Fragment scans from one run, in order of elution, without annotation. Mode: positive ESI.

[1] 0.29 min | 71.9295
strong (>30%): 44.050 55.935 71.930
medium (5-30%): 41.039 55.055 55.958 56.049 57.059
weak (<5%): 42.034 56.965

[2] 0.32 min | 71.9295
strong (>30%): 42.034 44.050 55.935 57.057 71.930
medium (5-30%): 55.055 55.958 56.049

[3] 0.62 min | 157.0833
strong (>30%): 41.040 52.947 53.939 53.947 83.930 83.941 140.107
medium (5-30%): 56.941 70.945 72.936 96.938 96.956 112.955 138.952
weak (<5%): 51.940

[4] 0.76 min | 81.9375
strong (>30%): 49.987 54.041
weak (<5%): 54.071

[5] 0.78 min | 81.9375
strong (>30%): 41.038 54.033 67.041
medium (5-30%): 55.932 79.942

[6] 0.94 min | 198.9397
strong (>30%): 84.958 99.042 124.938 125.094

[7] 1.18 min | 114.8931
strong (>30%): 40.961 44.050 45.053
medium (5-30%): 43.029 72.045 114.893

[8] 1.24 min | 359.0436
strong (>30%): 269.048 359.043
medium (5-30%): 199.989 204.023 255.032 257.047 301.038 315.055
weak (<5%): 126.974 226.004 270.053 341.030

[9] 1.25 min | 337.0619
strong (>30%): 204.023 337.061
medium (5-30%): 132.003 138.052 146.019 203.076 217.055 233.050 247.066 279.055
weak (<5%): 62.982 160.034 175.044 178.008 189.060 221.051 235.065 261.045 293.071

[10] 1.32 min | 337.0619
strong (>30%): 204.024 337.061
medium (5-30%): 132.003 138.052 146.018 175.045 203.076 233.050 247.065 279.055
weak (<5%): 103.984 160.034 178.008 217.055 221.050 235.066 261.044 293.070

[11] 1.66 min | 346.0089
strong (>30%): 112.100 199.016 212.024 258.030 302.020
medium (5-30%): 70.066 112.992 140.003 143.003 156.982 158.012 158.996 168.034 171.021 183.993 186.008 186.044 198.009 214.039 229.995 243.006
weak (<5%): 154.019 200.970

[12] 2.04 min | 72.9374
strong (>30%): 55.934 72.936
medium (5-30%): 42.033 44.993 55.955 58.060
weak (<5%): 53.938

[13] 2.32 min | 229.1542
strong (>30%): 70.062 142.082
medium (5-30%): 58.062 60.078 124.072
weak (<5%): 59.070 68.047

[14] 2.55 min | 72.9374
strong (>30%): 55.935 72.937
medium (5-30%): 42.033 43.018 43.054 44.049 44.997 45.034 55.018 55.055 55.955 56.049 58.041
weak (<5%): 41.039

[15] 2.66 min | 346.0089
strong (>30%): 112.100 199.016 212.024 243.005 258.029
medium (5-30%): 113.106 116.986 136.074 142.999 143.026 154.019 156.981 168.032 182.077 183.992 186.008 186.044 187.048 197.036 214.037 229.998 241.025 257.998 259.034 302.017 303.029 328.126
weak (<5%): 86.095 129.980 153.012 171.025 198.009 221.916 257.025 259.895 310.116

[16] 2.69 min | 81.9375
strong (>30%): 40.987 42.033 79.942 80.049

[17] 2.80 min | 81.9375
strong (>30%): 40.988 55.052 55.937

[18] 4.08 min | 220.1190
strong (>30%): 51.941 55.933 84.959 90.053 98.022 99.945 107.051 124.075 133.085 136.042 136.883 144.913 145.014 145.966 159.065 173.961 176.961 201.956 202.119
medium (5-30%): 72.936 122.105 128.030 130.028 130.957 141.960 146.020 146.963 158.037 159.948 174.089 176.985 187.888 196.032 203.097

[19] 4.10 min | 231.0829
strong (>30%): 84.961 107.043 107.061 107.979 112.898 126.876 135.977 148.966 156.887 158.993 160.974 180.917 182.935 183.933 187.979 188.106 198.926 201.054 210.963 214.084 231.081
medium (5-30%): 69.951 124.019 130.904 148.999 156.859
weak (<5%): 126.919

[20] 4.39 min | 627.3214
strong (>30%): 627.316
medium (5-30%): 87.053 294.024 386.903 462.963 507.092 581.174 593.250 594.988
weak (<5%): 112.084 420.776 444.960 455.242 463.035 582.416 609.607

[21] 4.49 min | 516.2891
strong (>30%): 210.051 269.124 270.128 516.283
medium (5-30%): 70.063 86.095 129.105 171.913 211.053 271.131 309.105 402.788 426.470
weak (<5%): 222.001 316.157 469.833 498.204

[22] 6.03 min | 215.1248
strong (>30%): 215.124
medium (5-30%): 56.943 70.066 99.948 103.017 121.991 124.913 140.914 150.984 158.011
weak (<5%): 51.938 78.040 84.961 141.896 142.915 187.202 198.021

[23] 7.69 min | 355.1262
strong (>30%): 279.109 323.099
medium (5-30%): 227.074 304.026 311.117 324.103 355.126
weak (<5%): 99.979 142.946 311.044

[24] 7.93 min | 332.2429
strong (>30%): 85.029 103.038 135.114 138.089 162.057 162.071 163.086 204.903 205.096 207.094 212.089 244.801 254.870 274.791 315.131 332.239
medium (5-30%): 43.017 95.048 101.116 109.064 130.065 133.097 153.054 188.062 199.822 205.062 212.060 224.896 226.908 231.109 234.016 244.188 245.832 273.099 278.809 315.032

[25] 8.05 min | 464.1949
strong (>30%): 288.157 297.123
medium (5-30%): 104.107 178.133 203.070 289.161
weak (<5%): 178.086

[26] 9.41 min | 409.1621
strong (>30%): 409.160
medium (5-30%): 109.102 179.034 209.117 363.139 367.139
weak (<5%): 73.085 81.069 86.095 87.022 100.986 111.082 135.001 170.193 181.159 203.025 210.117 210.131 214.089 217.081 228.146 231.115 238.933 242.935 281.124 294.919 319.725 320.245 321.130 330.203 336.133 338.255 349.194 355.281 362.153 387.799

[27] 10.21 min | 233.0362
strong (>30%): 55.055 67.935 96.088 121.021 138.994 145.062 168.867 169.864
medium (5-30%): 53.038 53.976 65.037 98.973 109.028 127.864 133.100 142.861 144.862 145.102 145.856 149.059 149.129 156.874 158.886 159.080 176.855 184.861 187.111 205.126 205.190 217.121
weak (<5%): 96.115 139.170

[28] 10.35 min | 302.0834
strong (>30%): 215.051
medium (5-30%): 117.069 173.005 175.018 213.036

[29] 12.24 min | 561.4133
strong (>30%): 104.107 561.410
medium (5-30%): 262.081 503.253
weak (<5%): 86.095 391.670 420.186 546.344

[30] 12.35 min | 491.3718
strong (>30%): 491.370
medium (5-30%): 211.129
weak (<5%): 212.133 239.161 303.230

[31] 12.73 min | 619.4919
strong (>30%): 619.490
medium (5-30%): 339.249
weak (<5%): 46.065 340.251

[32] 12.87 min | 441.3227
strong (>30%): 441.325
medium (5-30%): 315.155
weak (<5%): 90.977 171.005

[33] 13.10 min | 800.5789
strong (>30%): 184.073 782.567
medium (5-30%): 219.173 783.571 800.576

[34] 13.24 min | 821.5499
strong (>30%): 821.548
medium (5-30%): 638.482 762.474
weak (<5%): 86.098 143.134 184.071 185.073 362.921 637.484 639.484 684.510 685.282 721.344 727.332 743.359 761.471 763.484 775.340 776.516 786.574 788.632 790.402 804.547 817.424

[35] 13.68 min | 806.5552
strong (>30%): 59.073 184.072 537.341 806.557
medium (5-30%): 185.076 222.087 341.122 477.321 550.352 606.414 621.435 650.436 661.468
weak (<5%): 60.081 425.218 478.325 538.342 622.442 651.440

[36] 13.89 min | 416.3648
strong (>30%): 416.362
medium (5-30%): 64.975 97.064 150.069 150.094 163.015 191.101 209.049 237.073 256.035 281.051 283.260 303.233 331.792 351.827 365.809 366.354 366.801 367.190 369.193 369.804
weak (<5%): 81.069 152.082 159.026 162.093 194.894 202.227 236.071 255.049 265.064 275.814 290.832 294.207 305.114 342.908 368.188

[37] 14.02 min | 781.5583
strong (>30%): 184.072
medium (5-30%): 781.554

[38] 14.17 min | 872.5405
strong (>30%): 804.548
medium (5-30%): 324.997 805.554 872.538
weak (<5%): 745.480

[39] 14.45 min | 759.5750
strong (>30%): 184.073 759.573
medium (5-30%): 185.076

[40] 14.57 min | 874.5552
strong (>30%): 806.563
medium (5-30%): 747.488 807.565 874.551

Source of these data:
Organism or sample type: Homo sapiens
Acquired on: 6545 Q-TOF LC/MS
Title: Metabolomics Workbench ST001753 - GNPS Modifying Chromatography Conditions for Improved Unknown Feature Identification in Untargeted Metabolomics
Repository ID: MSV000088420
